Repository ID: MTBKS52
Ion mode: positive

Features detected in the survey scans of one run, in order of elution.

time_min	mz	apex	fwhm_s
1.89	213.983	3.3e1	3
1.90	298.562	1.3e1	4
1.91	247.119	3.0e1	5
1.92	170.045	5.3e1	5
1.93	158.962	4.3e1	12
1.93	169.010	3.8e1	6
1.93	189.122	2.1e1	5
1.96	267.978	1.6e1	5
1.97	411.016	2.4e1	3
1.98	121.066	3.9e1	4
1.98	247.125	2.3e1	5
2.00	219.134	4.5e1	3
2.01	128.955	2.3e1	6
2.02	288.205	2.5e1	6
2.04	193.124	2.0e1	4
2.08	239.105	3.3e1	3
2.09	241.157	3.0e1	9
2.09	186.957	1.6e1	4
2.11	184.062	3.3e1	4
2.11	130.969	2.9e1	14
2.13	201.124	1.2e1	4
2.16	422.114	3.1e1	5
2.16	155.000	2.0e1	5
2.16	143.036	2.3e1	5
2.17	143.032	2.1e1	4
2.19	481.105	3.4e1	4
2.27	160.075	2.6e1	4
2.27	186.964	1.8e1	6
2.29	356.020	2.4e1	4
2.30	166.087	2.3e1	6
2.31	310.158	1.8e1	3
2.33	286.141	1.9e1	4
2.33	155.000	1.9e1	4
2.33	182.961	1.2e1	4
2.33	268.107	2.6e1	7
2.34	283.130	4.7e1	5
2.34	130.965	3.8e1	6
2.35	179.047	3.2e1	8
2.36	271.080	3.6e1	2
2.36	139.037	3.4e1	3
